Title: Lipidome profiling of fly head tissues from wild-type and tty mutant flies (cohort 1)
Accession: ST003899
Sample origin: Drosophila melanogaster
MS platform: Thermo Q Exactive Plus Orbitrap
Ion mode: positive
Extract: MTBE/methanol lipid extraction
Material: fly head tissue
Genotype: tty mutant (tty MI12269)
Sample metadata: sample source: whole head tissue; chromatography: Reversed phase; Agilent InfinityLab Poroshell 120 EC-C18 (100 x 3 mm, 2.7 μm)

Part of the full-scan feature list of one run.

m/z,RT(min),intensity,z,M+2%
732.554,13.19,1.5e8,1,11
714.507,13.19,1.2e8,1,11
502.446,13.19,1.5e7,1,6
664.491,13.19,5.5e6,1,9
790.559,13.19,3.7e6,1,14
467.409,13.19,3.2e6,1,-
700.573,13.19,2.1e6,1,14
804.551,13.19,2.0e6,1,-
754.535,13.19,1.9e6,1,-
737.492,13.19,8.3e5,-,-
573.488,13.19,7.9e5,-,-
520.509,13.19,6.3e5,-,-
485.420,13.21,1.2e6,-,-
703.510,13.22,3.1e6,-,-
702.507,13.25,6.9e6,-,-
718.583,13.25,2.4e6,1,-
742.528,13.25,1.8e7,1,-
770.569,13.25,6.2e6,1,-
599.503,13.25,1.1e6,-,-
704.511,13.25,5.7e5,-,-
740.522,13.28,1.5e8,1,-
762.503,13.28,1.8e6,1,-
772.574,13.29,7.5e5,-,-
720.554,13.31,5.2e6,1,-
730.583,13.31,5.9e5,1,-
692.513,13.32,1.1e7,-,-
663.544,13.34,3.8e6,1,10
549.488,13.34,1.3e6,1,-
722.561,13.34,6.7e5,-,-
690.507,13.35,1.1e8,1,-
678.507,13.35,1.7e6,-,-
712.489,13.35,1.4e6,1,-
758.569,13.36,3.3e8,1,13
729.526,13.36,2.2e6,-,-
693.516,13.36,1.9e6,-,-
816.575,13.36,6.0e5,1,-
493.425,13.37,7.7e5,1,-
728.522,13.40,4.7e6,-,-
536.165,13.40,3.6e6,1,27
528.462,13.41,8.7e6,1,8
675.544,13.41,2.1e6,1,-
679.510,13.41,6.9e5,-,-
748.575,13.42,1.7e6,1,-
755.619,13.42,1.2e6,-,-
746.569,13.44,1.3e7,1,-
753.613,13.44,9.7e6,1,-
806.567,13.44,7.4e5,1,-
716.523,13.45,2.4e8,1,11
784.584,13.45,1.4e8,1,-
787.594,13.45,3.7e6,1,-
516.462,13.45,2.3e6,1,8
705.553,13.46,9.6e5,1,-
752.607,13.46,6.9e5,-,-
687.544,13.49,7.0e6,1,9
575.503,13.49,1.8e6,1,-
554.514,13.49,9.6e5,1,-
817.643,13.49,9.6e5,1,-
720.534,13.49,7.2e5,-,-
786.591,13.50,1.9e7,-,-
700.528,13.50,2.1e6,1,12
555.481,13.50,1.1e6,1,-
803.626,13.50,6.2e5,-,-
704.523,13.53,9.2e6,1,8
554.478,13.53,2.6e6,-,-
745.601,13.53,9.1e5,-,-
518.493,13.53,6.1e5,1,-
734.569,13.58,5.7e7,1,11
772.584,13.58,1.3e7,1,12
744.598,13.58,1.8e6,-,-
542.478,13.58,1.7e6,-,-
601.519,13.58,9.5e5,-,-
742.538,13.64,1.6e8,1,13
689.559,13.64,7.5e7,1,11
764.519,13.64,1.4e6,1,-
676.528,13.64,6.4e5,-,-
728.604,13.64,1.3e6,1,12
548.540,13.64,6.8e5,1,-
711.542,13.64,6.0e5,1,-
760.584,13.66,1.7e8,1,12
730.538,13.66,1.1e7,1,-
692.523,13.66,5.4e6,1,11
532.485,13.66,1.3e6,-,-
843.659,13.66,7.0e5,-,-
701.559,13.66,5.7e5,-,-
443.273,13.70,8.4e5,1,-
530.478,13.70,2.1e7,1,-
495.441,13.70,4.0e6,1,7
538.519,13.70,2.5e6,-,-
458.420,13.70,8.5e5,-,-
568.494,13.70,8.2e5,-,-
520.509,13.70,7.3e5,-,-
513.451,13.71,1.2e6,1,9
580.494,13.71,9.7e5,-,-
718.538,13.75,2.3e8,1,11
748.585,13.75,4.9e6,1,12
610.184,13.75,3.8e6,1,26
702.543,13.75,3.7e6,1,10
539.523,13.75,9.2e5,-,-
805.643,13.75,6.3e5,1,23
577.519,13.76,1.9e6,1,14
819.658,13.76,8.9e5,1,-
691.576,13.76,5.3e6,1,12
577.505,13.76,7.1e5,-,-
539.467,13.80,6.7e5,-,-
786.600,13.81,9.0e7,1,13
556.494,13.81,1.7e7,1,7
774.601,13.81,6.1e6,1,12
521.457,13.81,1.5e6,1,8
703.575,13.82,2.3e6,1,-
706.539,13.82,1.6e6,1,12
744.553,13.86,1.8e8,1,-
766.535,13.86,1.5e6,-,-
544.494,13.86,1.3e6,1,12
311.258,13.86,1.2e6,1,-
845.674,13.86,8.8e5,1,-
831.659,13.86,6.0e5,-,-
715.576,13.93,1.2e6,1,-
547.472,13.93,5.9e5,1,-
812.615,13.93,5.9e5,1,21
728.559,13.94,1.3e8,1,-
582.509,13.94,1.3e7,1,9
732.554,13.94,7.5e6,1,-
747.562,13.94,3.6e6,1,-
731.568,13.94,2.7e6,-,-
678.543,13.94,1.4e6,-,-
829.679,13.94,6.9e5,1,-
537.535,13.94,6.5e5,1,-
603.535,13.95,1.0e6,-,-
767.539,13.95,7.5e5,-,-
587.540,13.95,7.1e5,1,14
679.546,13.96,5.8e5,-,-
571.513,13.97,1.5e6,1,-
750.540,13.97,1.4e6,-,-
746.603,13.99,6.8e5,-,-
762.600,14.00,2.4e7,1,13
717.591,14.00,2.1e7,1,11
704.559,14.00,1.6e7,1,10
608.525,14.00,6.2e6,1,11
684.203,14.00,4.4e6,1,37
570.509,14.00,4.2e6,-,-
770.569,14.00,1.8e6,1,-
546.524,14.00,1.2e6,1,11
716.559,14.00,9.7e5,-,-
722.561,14.00,7.9e5,-,-
751.543,14.00,6.9e5,-,-
720.555,14.03,7.8e6,1,-
788.616,14.06,1.8e7,1,13
663.454,14.06,4.7e6,1,-
772.621,14.06,3.3e6,-,-
764.574,14.06,1.9e6,1,16
750.558,14.06,1.5e6,1,-
773.624,14.09,1.6e6,1,-
596.525,14.09,1.5e6,-,-
559.513,14.09,1.3e6,-,-
624.236,14.09,7.4e5,-,-
680.480,14.10,1.4e6,1,13
589.555,14.10,1.3e6,-,-
776.617,14.10,6.2e5,1,-
733.583,14.11,4.3e6,1,-
548.540,14.12,2.2e6,1,-
831.695,14.12,1.2e6,1,-
572.489,14.12,7.6e5,1,10
817.679,14.12,7.4e5,1,22
597.528,14.12,6.0e5,-,-
730.575,14.13,2.1e8,1,-
746.568,14.13,5.5e7,1,11
566.551,14.13,8.0e6,1,10
558.509,14.13,3.3e6,-,-
634.541,14.13,2.5e6,1,10
719.608,14.13,2.1e6,1,17
752.555,14.13,2.1e6,-,-
523.472,14.13,6.0e5,1,-
718.575,14.20,7.1e5,1,-
584.525,14.21,4.1e7,1,8
772.585,14.21,5.3e6,1,-
549.488,14.21,2.9e6,1,8
814.632,14.21,1.4e6,1,-
339.289,14.21,1.3e6,1,-
598.504,14.21,1.3e6,-,-
567.498,14.21,1.2e6,1,-
753.559,14.21,1.1e6,-,-
568.567,14.21,9.9e5,-,-
589.480,14.21,8.2e5,1,10
768.551,14.21,6.1e5,-,-
758.221,14.21,4.1e6,1,45
311.258,14.21,1.8e6,1,-
572.525,14.21,1.1e6,1,-
756.590,14.25,1.8e7,1,13
642.409,14.25,6.5e5,1,18
575.504,14.27,9.5e5,-,-
774.590,14.27,5.7e5,-,-
610.540,14.33,2.5e7,1,8
598.541,14.33,5.9e6,1,8
706.575,14.33,3.4e6,1,-
698.255,14.33,1.7e6,1,34
565.567,14.33,1.2e6,1,-
615.496,14.33,6.8e5,1,-
732.589,14.34,4.2e7,1,11
605.585,14.34,2.0e6,1,-
624.520,14.34,1.7e6,1,8
